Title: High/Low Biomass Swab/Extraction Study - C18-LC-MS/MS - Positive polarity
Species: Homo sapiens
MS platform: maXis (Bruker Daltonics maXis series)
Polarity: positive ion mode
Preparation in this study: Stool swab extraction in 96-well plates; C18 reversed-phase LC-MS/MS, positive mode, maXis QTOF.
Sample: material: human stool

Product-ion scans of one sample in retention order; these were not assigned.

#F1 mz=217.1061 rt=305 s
Top (60-100%)	217.104
Mid (5-25%)	212.982, 195.050, 189.983, 183.094, 177.017, 172.102, 171.003, 158.987, 158.083, 146.960, 143.998, 136.073, 129.129, 126.974, 116.004, 115.983, 105.034, 103.091, 97.990
Low (0-5%)	163.046

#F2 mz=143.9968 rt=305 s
Top (60-100%)	84.958
High (25-60%)	140.027, 131.960, 125.987, 122.022, 120.975, 112.077, 104.009, 101.948, 88.074
Mid (5-25%)	104.044

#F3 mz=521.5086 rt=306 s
Top (60-100%)	498.668, 498.491, 342.083, 331.208, 330.060, 284.190, 261.110
High (25-60%)	519.903, 508.990, 508.492, 507.444, 470.917, 466.115, 460.939, 434.979, 349.221, 346.155, 303.997, 283.159, 269.043, 218.066, 201.782

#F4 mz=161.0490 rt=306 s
Top (60-100%)	159.046, 147.042, 143.995, 120.021
High (25-60%)	158.031, 156.043, 151.069, 148.040, 143.038, 139.987, 130.039, 101.946, 97.991, 97.967, 84.957
Mid (5-25%)	149.944, 100.076

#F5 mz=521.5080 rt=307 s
Top (60-100%)	498.511, 498.480
High (25-60%)	507.498, 501.006, 489.212, 451.478, 435.095, 415.984, 366.110, 363.005, 339.936, 323.237, 318.106, 312.029, 306.867, 254.927, 252.129, 249.016, 248.051, 246.082, 213.978, 133.065

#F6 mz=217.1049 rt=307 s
Top (60-100%)	217.105
Mid (5-25%)	200.114, 200.086, 199.945, 193.003, 189.980, 177.976, 175.036, 174.991, 174.970, 161.075, 160.986, 151.981, 147.090, 145.100, 141.088, 135.968, 111.969, 109.031, 105.028, 101.059, 97.990

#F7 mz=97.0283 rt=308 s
Top (60-100%)	88.014

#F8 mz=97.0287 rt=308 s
Top (60-100%)	86.004

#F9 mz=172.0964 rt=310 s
Top (60-100%)	170.050, 170.014, 158.038, 151.984, 133.977, 131.930, 130.155, 129.030, 114.091, 113.943, 97.992
High (25-60%)	158.078, 153.101, 150.029, 149.934, 143.991, 141.987, 138.039, 135.950, 125.961, 87.047

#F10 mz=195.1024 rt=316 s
Top (60-100%)	195.099, 167.071
High (25-60%)	168.075, 139.076, 136.073, 95.048, 83.028
Mid (5-25%)	182.108, 172.974, 171.954, 166.923, 166.043, 149.083, 149.066, 137.118, 123.079, 96.055

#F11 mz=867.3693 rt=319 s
Top (60-100%)	453.166
High (25-60%)	455.167, 454.174
Mid (5-25%)	849.231, 807.310, 556.764, 530.592, 527.647, 513.220, 444.183, 438.197, 437.188, 419.980, 389.020, 381.997, 366.140, 360.112, 294.945, 187.941, 177.088, 173.137, 133.102

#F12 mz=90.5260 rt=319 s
Top (60-100%)	90.523, 88.024, 79.017
Mid (5-25%)	88.286

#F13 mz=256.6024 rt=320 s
Top (60-100%)	254.101, 245.100, 195.133, 191.100, 173.104, 172.094, 169.052, 164.081, 109.064, 102.026, 91.056
High (25-60%)	250.889, 223.972, 216.054, 215.099, 209.028, 167.144, 158.999, 135.088, 120.087, 110.061, 97.061

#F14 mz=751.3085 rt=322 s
Top (60-100%)	437.193
High (25-60%)	438.192
Mid (5-25%)	688.966, 664.012, 660.113, 634.028, 632.302, 619.529, 608.067, 558.600, 551.121, 523.545, 438.246, 410.826, 405.868, 379.328, 338.112, 335.187, 268.108, 257.106, 244.112, 223.151

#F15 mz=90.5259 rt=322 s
Top (60-100%)	88.024, 79.018
Mid (5-25%)	82.013, 79.888

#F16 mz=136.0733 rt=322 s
Top (60-100%)	136.072
High (25-60%)	125.017, 124.049, 124.007, 111.990
Mid (5-25%)	119.091, 97.990

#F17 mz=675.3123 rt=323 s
Top (60-100%)	437.199
High (25-60%)	360.222
Mid (5-25%)	619.608, 591.469, 573.290, 551.443, 518.992, 479.842, 465.973, 461.956, 453.182, 450.439, 438.200, 437.317, 401.032, 383.335, 365.136, 340.012, 326.935, 257.109, 251.063, 249.044

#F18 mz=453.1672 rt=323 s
Top (60-100%)	453.165
High (25-60%)	429.086, 399.179, 341.239, 256.014, 211.062
Mid (5-25%)	446.205, 411.201, 405.151, 388.063, 384.870, 370.214, 360.901, 356.777, 342.238, 334.157, 316.105, 301.130, 295.190, 274.010, 226.990, 105.030

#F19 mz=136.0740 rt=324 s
Top (60-100%)	136.075
High (25-60%)	124.021, 119.065, 106.864, 95.066, 84.961
Low (0-5%)	74.890

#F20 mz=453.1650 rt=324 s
Top (60-100%)	453.164
High (25-60%)	451.195, 428.174, 413.138, 402.024, 397.088, 391.396, 376.322, 374.211, 369.144, 358.074, 357.224, 328.123, 322.072, 289.027, 279.098, 261.978, 223.098, 210.038, 97.101
Mid (5-25%)	265.133, 264.093

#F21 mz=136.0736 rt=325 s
Top (60-100%)	136.074
Mid (5-25%)	126.046, 124.005, 122.086, 96.083, 93.068

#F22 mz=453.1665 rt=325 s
Top (60-100%)	453.169
High (25-60%)	431.074, 341.238, 254.096
Mid (5-25%)	451.268, 446.176, 440.090, 398.842, 391.152, 383.001, 371.842, 355.232, 353.406, 341.066, 339.064, 330.775, 313.273, 313.189, 312.141, 300.933, 172.094, 119.082

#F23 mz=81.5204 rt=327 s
Top (60-100%)	79.017
Low (0-5%)	79.515

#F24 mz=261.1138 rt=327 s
Top (60-100%)	244.227, 239.016, 230.017, 220.974, 209.161, 203.878, 202.996, 197.007, 196.921, 195.951, 193.075, 186.115, 178.998, 174.187, 162.005, 139.081, 109.099, 97.996
High (25-60%)	236.983, 220.023, 211.077, 115.959

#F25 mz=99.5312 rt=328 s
Top (60-100%)	97.028, 88.029, 88.003, 87.007, 79.017
High (25-60%)	78.001
Mid (5-25%)	92.016

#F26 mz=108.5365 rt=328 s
Top (60-100%)	98.512
High (25-60%)	99.514, 97.513
Mid (5-25%)	104.759, 97.030

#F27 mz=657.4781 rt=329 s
Top (60-100%)	233.171
High (25-60%)	630.215, 595.693, 590.831, 545.061, 454.161, 371.455, 357.157, 353.013, 349.269, 326.968, 321.298, 291.217, 267.055, 266.844, 233.218, 175.149, 175.130, 133.090, 117.089, 115.080, 91.120

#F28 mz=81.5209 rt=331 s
Top (60-100%)	79.018

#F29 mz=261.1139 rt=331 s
Top (60-100%)	232.172, 220.120, 219.036, 217.081, 216.057, 204.040, 160.991, 124.047, 90.980
High (25-60%)	256.001, 253.089, 252.960, 252.151, 245.085, 243.159, 237.994, 211.060, 203.035, 202.107, 167.038, 162.009, 143.998

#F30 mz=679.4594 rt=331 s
Top (60-100%)	679.457
High (25-60%)	365.133
Mid (5-25%)	599.236, 597.028, 575.644, 567.351, 538.928, 481.927, 472.087, 463.175, 436.108, 427.190, 424.154, 411.007, 405.024, 386.792, 377.944, 374.234, 338.156, 337.104, 276.048, 271.108

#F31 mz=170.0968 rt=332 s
Top (60-100%)	170.097
Mid (5-25%)	164.999, 158.001, 153.069, 151.937, 151.034, 147.001, 145.990, 144.995, 144.001, 131.000, 128.935, 127.052, 105.075, 93.061

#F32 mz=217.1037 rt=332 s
Top (60-100%)	217.105
High (25-60%)	204.054
Mid (5-25%)	200.956, 199.912, 196.121, 195.050, 193.012, 189.014, 179.014, 176.100, 174.994, 160.991, 160.077, 153.971, 151.047, 143.015, 135.089, 133.979, 111.119, 105.098, 105.032, 87.060

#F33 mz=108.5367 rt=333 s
Top (60-100%)	97.027
High (25-60%)	96.011, 90.952

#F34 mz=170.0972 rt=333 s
Top (60-100%)	170.098
Mid (5-25%)	167.072, 159.994, 147.945, 129.937, 129.021, 123.090, 113.040, 110.976, 107.970

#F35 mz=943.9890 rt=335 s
Top (60-100%)	943.995, 379.336
High (25-60%)	891.738, 888.629, 839.899, 822.514, 797.005, 678.025, 675.982, 628.603, 617.398, 556.651, 482.402, 477.003, 451.060, 352.886, 281.138, 249.057, 247.991, 244.957, 233.078, 168.099

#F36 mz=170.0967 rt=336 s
Top (60-100%)	170.098
Mid (5-25%)	165.002, 161.021, 160.077, 152.951, 148.020, 147.027, 132.101, 119.035, 99.080, 93.055, 88.953

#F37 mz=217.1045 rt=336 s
Top (60-100%)	217.105
Mid (5-25%)	210.869, 201.116, 200.970, 198.086, 195.050, 193.947, 193.004, 167.097, 158.076, 145.079, 129.976, 105.036, 97.990
Low (0-5%)	163.082, 133.970

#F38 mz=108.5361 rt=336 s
Top (60-100%)	98.012, 97.992, 88.023, 87.006
High (25-60%)	99.137

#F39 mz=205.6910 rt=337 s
Top (60-100%)	197.015, 180.101, 164.119, 146.004, 120.082, 114.087
High (25-60%)	204.125, 194.113, 188.023, 186.953, 184.186, 173.097, 165.123, 164.084, 163.105, 163.028, 156.167, 150.093, 125.988, 121.100, 99.042, 97.105

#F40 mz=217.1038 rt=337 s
Top (60-100%)	217.105
High (25-60%)	211.962, 207.061, 200.125, 199.162, 195.048, 194.104, 172.094, 163.056, 155.145, 140.001, 139.078, 124.085, 116.004
Mid (5-25%)	215.032, 180.953, 152.033, 136.925, 135.996, 88.051, 83.024
Low (0-5%)	162.942

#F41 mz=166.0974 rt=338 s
Top (60-100%)	166.099, 124.086
High (25-60%)	143.997, 138.896, 125.984, 119.048, 84.958, 84.018
Mid (5-25%)	150.010, 149.057, 147.010, 145.134, 123.048, 107.059, 105.032, 81.022, 79.034

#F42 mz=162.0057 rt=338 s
Top (60-100%)	162.006, 143.999, 140.044, 138.035, 136.107, 133.074, 120.028, 111.020, 110.974, 107.049
High (25-60%)	153.956, 141.060, 129.170, 105.034, 101.950

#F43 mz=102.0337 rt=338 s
Top (60-100%)	88.023, 79.018
High (25-60%)	97.031
Mid (5-25%)	100.032, 92.125, 91.024, 90.999, 88.103, 88.081, 87.956, 84.961
Low (0-5%)	99.940

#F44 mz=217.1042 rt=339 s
Top (60-100%)	196.121, 195.047, 187.035, 186.114, 181.058, 174.991, 172.940, 160.989, 160.092, 151.937, 145.079, 136.925, 135.968, 78.079
High (25-60%)	209.115, 191.014, 190.098, 175.017, 172.092, 158.081, 141.003, 133.963

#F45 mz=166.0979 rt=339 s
Top (60-100%)	166.100, 125.987, 84.960
High (25-60%)	150.076, 146.907, 143.993, 125.097, 124.088, 118.980, 110.103, 106.045, 105.032, 102.974
Mid (5-25%)	145.019, 137.095, 125.077, 83.059

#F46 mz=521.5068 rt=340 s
Top (60-100%)	498.496
High (25-60%)	507.501, 500.157, 492.264, 477.172, 471.565, 432.313, 431.078, 426.036, 417.348, 408.211, 403.956, 395.478, 339.921, 335.114, 314.961, 283.055, 261.120, 251.955, 247.938, 233.975, 231.058

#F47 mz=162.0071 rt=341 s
Top (60-100%)	162.008
High (25-60%)	154.989, 143.996, 142.984, 139.985, 136.075, 125.987, 116.996, 115.098, 100.993, 98.967, 97.990

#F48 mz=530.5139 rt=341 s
Top (60-100%)	519.495, 443.266, 422.216, 401.176, 291.231, 209.103, 175.107, 113.129
High (25-60%)	519.015, 513.184, 511.020, 510.103, 499.508, 474.140, 377.221, 339.159, 321.976, 296.069, 292.141, 280.242, 230.928, 117.069

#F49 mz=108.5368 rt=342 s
Top (60-100%)	100.040, 99.954, 87.004, 86.007, 78.001
High (25-60%)	106.033, 100.989, 88.019

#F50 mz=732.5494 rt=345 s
Top (60-100%)	732.539, 695.144, 324.231, 117.089
High (25-60%)	681.535, 673.957, 535.844, 530.047, 494.141, 470.300, 415.068, 355.157, 274.138, 269.027, 255.111, 233.172, 221.154, 195.108, 175.136, 172.092, 121.067, 75.045

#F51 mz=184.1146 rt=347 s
Top (60-100%)	143.996, 105.034
High (25-60%)	184.116, 180.021, 178.217, 171.006, 169.090, 162.008, 159.971, 150.097, 144.992, 141.958, 139.992, 137.093, 113.964, 107.080, 106.942, 101.950, 98.985, 97.996, 97.969, 90.019

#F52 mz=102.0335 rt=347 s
Top (60-100%)	88.023
High (25-60%)	99.932, 97.026, 79.017
Mid (5-25%)	99.869, 91.992, 84.958
Low (0-5%)	96.011, 88.917

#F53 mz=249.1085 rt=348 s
Top (60-100%)	249.111, 213.188, 191.014, 164.017, 145.038
High (25-60%)	233.118, 225.000, 207.124, 206.998, 190.918, 186.003, 185.085, 168.011, 163.026, 154.996, 136.075, 135.119, 85.102
Mid (5-25%)	134.065, 124.085

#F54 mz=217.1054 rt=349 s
Top (60-100%)	217.103
High (25-60%)	158.087, 157.075
Mid (5-25%)	203.044, 198.038, 197.091, 197.007, 195.047, 194.035, 179.025, 176.045, 169.990, 166.117, 164.920, 159.117, 155.076, 152.038, 113.962, 102.020, 101.095, 101.061, 98.006

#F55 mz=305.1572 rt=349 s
Top (60-100%)	303.149, 303.106, 301.044, 290.116, 289.277, 289.101, 287.140, 264.048, 237.160, 220.062, 201.080, 186.111, 170.980, 169.043, 145.019, 145.002, 144.952, 139.008, 116.991, 91.054
High (25-60%)	272.905, 229.104

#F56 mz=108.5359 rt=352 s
Top (60-100%)	97.026, 93.061, 86.005, 79.018
High (25-60%)	106.033

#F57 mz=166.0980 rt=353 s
Top (60-100%)	143.998, 84.962
High (25-60%)	166.100, 125.988, 124.089, 120.079
Mid (5-25%)	162.007, 150.115, 149.071, 133.963, 124.145, 123.114, 115.957, 105.039

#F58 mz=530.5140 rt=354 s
Top (60-100%)	528.003, 520.034, 511.017, 465.033, 262.120
High (25-60%)	519.531, 494.216, 467.476, 417.096, 374.977, 341.238, 335.063, 321.369, 315.176, 307.149, 306.045, 278.152, 270.899, 264.989, 254.099, 232.920, 159.092

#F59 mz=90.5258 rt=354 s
Top (60-100%)	88.025, 79.017
Mid (5-25%)	87.005, 78.988

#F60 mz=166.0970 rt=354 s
Top (60-100%)	166.098
High (25-60%)	162.008, 148.088, 143.997, 126.992, 124.087, 105.034, 84.960
Mid (5-25%)	158.869, 155.978, 151.071, 145.014, 134.060, 125.986, 97.994, 97.042, 80.949
